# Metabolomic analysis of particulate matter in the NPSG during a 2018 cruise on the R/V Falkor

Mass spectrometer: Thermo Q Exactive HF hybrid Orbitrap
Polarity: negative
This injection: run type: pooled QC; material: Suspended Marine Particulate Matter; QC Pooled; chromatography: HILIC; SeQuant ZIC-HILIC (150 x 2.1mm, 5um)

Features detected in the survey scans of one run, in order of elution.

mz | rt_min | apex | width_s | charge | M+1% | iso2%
355.985 | 9.06 | 1.6e5 | 14 | - | - | -
127.942 | 9.06 | 1.2e5 | 19 | - | - | -
357.982 | 9.06 | 1.2e5 | 11 | - | - | -
327.486 | 9.06 | 1.1e5 | 13 | - | - | -
358.981 | 9.06 | 1.1e5 | 11 | - | - | -
463.989 | 9.06 | 1.1e5 | 14 | - | - | -
178.949 | 9.06 | 1.0e5 | 15 | - | - | -
411.984 | 9.06 | 9.5e4 | 12 | - | - | -
517.991 | 9.06 | 7.8e4 | 18 | - | - | -
74.939 | 9.08 | 5.4e5 | 26 | - | - | -
125.945 | 9.08 | 3.8e5 | 22 | - | - | -
409.987 | 9.08 | 1.4e5 | 18 | - | - | -
461.992 | 9.08 | 9.3e4 | 17 | - | - | -
489.492 | 9.08 | 6.7e4 | 26 | - | - | -
436.489 | 9.08 | 6.5e4 | 8 | - | - | -
133.051 | 9.09 | 1.5e5 | 19 | - | - | -
148.863 | 9.11 | 4.2e5 | 45 | - | - | -
66.009 | 9.11 | 1.6e5 | 9 | - | - | -
464.987 | 9.11 | 1.5e5 | 25 | - | - | -
110.035 | 9.11 | 1.2e5 | 12 | - | - | -
88.003 | 9.11 | 7.8e4 | 61 | - | - | -
216.089 | 9.11 | 7.2e4 | 14 | - | - | -
149.046 | 9.11 | 7.1e4 | 29 | - | - | -
60.870 | 9.11 | 6.3e4 | 12 | - | - | -
136.880 | 9.17 | 1.5e5 | 42 | - | - | -
89.013 | 9.17 | 7.1e4 | 12 | - | - | -
119.024 | 9.17 | 6.5e4 | 32 | - | - | -
286.107 | 9.17 | 6.4e4 | 7 | - | - | -
60.967 | 9.19 | 1.2e5 | 6 | - | - | -
62.984 | 9.19 | 7.5e4 | 42 | - | - | -
150.860 | 9.19 | 6.3e4 | 40 | - | - | -
60.983 | 9.20 | 1.4e5 | 19 | - | - | -
63.991 | 9.23 | 1.2e5 | 57 | - | - | -
332.917 | 9.26 | 8.8e4 | 20 | - | - | -
232.925 | 9.28 | 1.2e5 | 17 | - | - | -
116.917 | 9.28 | 1.2e5 | 23 | - | - | -
130.040 | 9.29 | 2.2e5 | 5 | - | - | -
157.051 | 9.29 | 2.0e5 | 5 | - | - | -
90.009 | 9.29 | 1.5e5 | 5 | - | - | -
132.983 | 9.29 | 8.8e4 | 7 | - | - | -
116.024 | 9.29 | 7.8e4 | 5 | - | - | -
146.072 | 9.29 | 6.8e4 | 23 | - | - | -
234.931 | 9.29 | 6.4e4 | 14 | - | - | -
152.046 | 9.29 | 6.3e4 | 5 | - | - | -
146.035 | 9.29 | 6.1e4 | 9 | - | - | -
133.040 | 9.31 | 6.8e4 | 12 | - | - | -
184.062 | 9.31 | 6.3e4 | 20 | - | - | -
159.905 | 9.34 | 2.1e5 | 30 | - | - | -
158.908 | 9.34 | 1.1e5 | 22 | - | - | -
240.790 | 9.34 | 7.8e4 | 16 | - | - | -
286.913 | 9.34 | 7.6e4 | 23 | - | - | -
204.857 | 9.34 | 7.1e4 | 16 | - | - | -
192.874 | 9.34 | 6.4e4 | 13 | - | - | -
156.911 | 9.35 | 1.5e5 | 49 | - | - | -
97.972 | 9.35 | 1.3e5 | 24 | - | - | -
210.931 | 9.35 | 1.1e5 | 21 | - | - | -
311.913 | 9.35 | 9.4e4 | 17 | - | - | -
61.003 | 9.37 | 9.3e4 | 6 | - | - | -
60.870 | 9.38 | 1.3e5 | 16 | - | - | -
313.909 | 9.38 | 9.2e4 | 18 | - | - | -
254.939 | 9.38 | 7.8e4 | 14 | - | - | -
136.880 | 9.40 | 1.6e5 | 12 | - | - | -
280.774 | 9.40 | 6.9e4 | 7 | - | - | -
168.916 | 9.41 | 5.6e5 | 19 | - | - | -
61.001 | 9.41 | 2.4e5 | 6 | - | - | -
212.862 | 9.41 | 1.8e5 | 17 | - | - | -
172.911 | 9.41 | 1.6e5 | 18 | - | - | -
189.880 | 9.41 | 1.5e5 | 12 | - | - | -
314.906 | 9.41 | 1.5e5 | 18 | - | - | -
286.766 | 9.41 | 7.1e4 | 10 | - | - | -
242.787 | 9.41 | 6.7e4 | 11 | - | - | -
319.736 | 9.41 | 6.3e4 | 5 | - | - | -
214.859 | 9.43 | 2.8e5 | 14 | 1 | 22 | 41
169.917 | 9.43 | 1.7e5 | 16 | - | - | -
318.735 | 9.43 | 1.6e5 | 7 | - | - | -
171.914 | 9.43 | 1.4e5 | 15 | - | - | -
282.771 | 9.43 | 1.3e5 | 10 | 1 | 32 | 99
115.920 | 9.43 | 1.0e5 | 18 | - | - | -
170.881 | 9.43 | 8.1e4 | 17 | - | - | -
202.073 | 9.43 | 6.9e4 | 9 | - | - | -
188.879 | 9.44 | 5.5e5 | 16 | - | - | -
170.913 | 9.44 | 5.3e5 | 18 | - | - | -
206.846 | 9.44 | 4.9e5 | 16 | 1 | 24 | 63
113.923 | 9.44 | 4.6e5 | 27 | - | - | -
186.882 | 9.44 | 4.5e5 | 16 | - | - | -
320.732 | 9.44 | 2.9e5 | 5 | 1 | 32 | 55
190.877 | 9.44 | 2.8e5 | 19 | - | - | -
184.894 | 9.44 | 1.7e5 | 17 | - | - | -
210.840 | 9.44 | 1.3e5 | 9 | - | - | -
204.849 | 9.46 | 4.0e5 | 12 | 1 | 24 | -
65.013 | 9.46 | 1.7e5 | 8 | - | - | -
61.017 | 9.46 | 1.5e5 | 8 | - | - | -
187.883 | 9.46 | 1.1e5 | 17 | - | - | -
186.891 | 9.48 | 1.4e5 | 17 | - | - | -
228.904 | 9.48 | 1.1e5 | 9 | - | - | -
60.983 | 9.49 | 3.6e5 | 9 | - | - | -
115.075 | 9.49 | 1.9e5 | 12 | - | - | -
226.907 | 9.49 | 1.3e5 | 10 | - | - | -
162.838 | 9.49 | 1.2e5 | 8 | - | - | -
150.950 | 9.51 | 6.0e5 | 12 | - | - | -
